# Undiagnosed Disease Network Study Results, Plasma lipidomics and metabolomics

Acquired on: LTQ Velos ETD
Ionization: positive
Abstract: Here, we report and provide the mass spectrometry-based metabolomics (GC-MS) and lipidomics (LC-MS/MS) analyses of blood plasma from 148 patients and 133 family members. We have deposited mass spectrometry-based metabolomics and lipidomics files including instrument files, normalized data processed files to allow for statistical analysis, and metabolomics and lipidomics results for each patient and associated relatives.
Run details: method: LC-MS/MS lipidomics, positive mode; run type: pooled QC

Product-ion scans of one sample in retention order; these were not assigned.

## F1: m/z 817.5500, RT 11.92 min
219.1064: 9, 538.3097: 2, 574.8109: 2, 576.1844: 100, 630.9113: 3, 632.2328: 83, 688.2794: 14, 800.5997: 3

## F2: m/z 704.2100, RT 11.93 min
184.1099: 12, 222.9947: 16, 225.0363: 13, 225.9754: 13, 281.0172: 13, 356.0861: 15, 357.1087: 22, 371.1819: 31, 372.1238: 16, 373.1505: 37, 429.0323: 33, 430.1157: 14, 431.1520: 49, 444.9920: 55, 446.2136: 49, 447.1526: 73, 603.7668: 13, 606.5500: 14, 619.3169: 67, 643.4943: 13, 644.4935: 21, 660.0992: 15, 667.3037: 19, 668.3659: 21, 669.1321: 100, 685.4389: 28, 686.5064: 55, 687.4231: 21

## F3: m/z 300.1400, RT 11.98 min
96.9823: 3, 111.0906: 8, 125.0651: 23, 127.8797: 2, 130.0567: 6, 133.9327: 5, 139.0282: 5, 168.1129: 20, 169.0591: 3, 170.1761: 7, 200.1175: 4, 208.1230: 5, 212.1390: 3, 215.1577: 5, 216.2578: 3, 228.0406: 7, 235.1725: 8, 236.2427: 5, 240.2621: 9, 242.1226: 13, 255.1823: 6, 262.0916: 3, 268.2226: 14, 271.0240: 4, 272.1927: 17, 282.1849: 71, 283.2258: 100, 284.0697: 3

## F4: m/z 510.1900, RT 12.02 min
237.0113: 17, 238.0396: 7, 239.0629: 17, 311.1261: 1, 313.0623: 3, 459.3413: 2, 461.0335: 100

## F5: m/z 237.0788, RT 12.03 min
73.9583: 3, 95.0905: 3, 104.0553: 90, 105.0891: 5, 121.0423: 3, 129.0290: 3, 134.0242: 10, 137.1374: 3, 138.9857: 4, 149.1473: 2, 153.0043: 5, 158.9785: 14, 166.1039: 5, 171.0726: 7, 179.1577: 6, 190.0117: 6, 191.1669: 5, 195.2422: 9, 201.1461: 13, 203.1599: 4, 204.1190: 5, 219.2665: 100, 224.0804: 2

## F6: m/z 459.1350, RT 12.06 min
147.0658: 1, 149.0450: 5, 163.0607: 19, 181.0713: 3, 221.0846: 11, 237.0796: 100, 239.0951: 3, 266.9994: 2, 281.0514: 6, 285.0099: 4, 297.0464: 1, 299.0620: 4, 355.0704: 11, 371.0656: 2

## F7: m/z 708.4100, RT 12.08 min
184.1011: 19, 185.0605: 5, 299.0993: 5, 359.1396: 5, 406.3337: 5, 409.1013: 12, 457.5446: 4, 487.9937: 5, 509.2300: 7, 572.3774: 6, 581.4137: 7, 618.3817: 8, 621.2412: 100, 622.6431: 19, 623.5411: 13, 634.3118: 9, 645.0568: 5, 648.5245: 21, 649.3956: 4, 650.6174: 4, 663.6154: 9, 664.5046: 10, 669.5830: 4, 673.2309: 7, 676.5146: 9, 689.4935: 22, 690.5496: 50, 691.4284: 45

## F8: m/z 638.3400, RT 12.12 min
311.2145: 5, 341.2600: 4, 365.0532: 4, 383.8130: 5, 457.9372: 9, 466.2079: 4, 477.2854: 5, 502.2173: 6, 503.4590: 4, 514.4091: 5, 516.8749: 4, 518.3129: 5, 519.0924: 5, 532.9924: 5, 551.3575: 8, 553.2775: 6, 575.0934: 7, 578.1886: 8, 579.2752: 5, 581.1941: 5, 582.2158: 42, 596.4388: 5, 602.2961: 9, 603.3768: 15, 620.2937: 21, 621.2073: 100, 629.4452: 36, 638.3471: 20

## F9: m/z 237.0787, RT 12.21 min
104.0719: 77, 135.9076: 26, 139.0568: 33, 146.0759: 19, 163.0682: 15, 171.1000: 11, 174.9168: 11, 176.9660: 26, 179.2126: 47, 210.1294: 49, 219.1837: 100

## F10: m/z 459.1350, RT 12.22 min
147.0658: 1, 149.0450: 4, 163.0606: 19, 181.0713: 4, 221.0845: 11, 237.0796: 100, 239.0950: 3, 266.9993: 2, 281.0513: 5, 285.0099: 4, 297.0463: 1, 299.0620: 4, 355.0704: 11, 371.0655: 2, 403.2029: 2

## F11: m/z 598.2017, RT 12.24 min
147.0658: 6, 149.0450: 24, 163.0606: 23, 164.9291: 2, 167.0552: 3, 181.0710: 4, 207.0333: 2, 221.0844: 8, 225.0433: 4, 237.0797: 83, 239.0961: 2, 241.0381: 4, 253.0744: 26, 281.0515: 56, 299.0620: 42, 311.0988: 12, 313.0775: 2, 317.1793: 7, 319.1947: 3, 326.9696: 3, 327.0933: 100, 341.0177: 18, 344.9765: 7, 355.0706: 11, 359.0289: 14, 415.0372: 45, 429.0890: 6, 503.1084: 7

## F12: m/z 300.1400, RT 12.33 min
110.0240: 9, 114.0920: 28, 125.0391: 5, 152.0568: 7, 157.0818: 10, 161.9669: 5, 168.1900: 29, 190.1734: 24, 191.0227: 5, 205.2242: 7, 237.2890: 16, 239.2955: 10, 240.1230: 15, 241.2685: 6, 242.0348: 34, 243.2363: 12, 245.3036: 37, 250.2117: 9, 253.2169: 6, 255.2785: 35, 256.3011: 5, 258.0907: 7, 259.0442: 7, 264.1798: 12, 265.2707: 24, 282.1610: 87, 283.2570: 100, 285.3001: 17
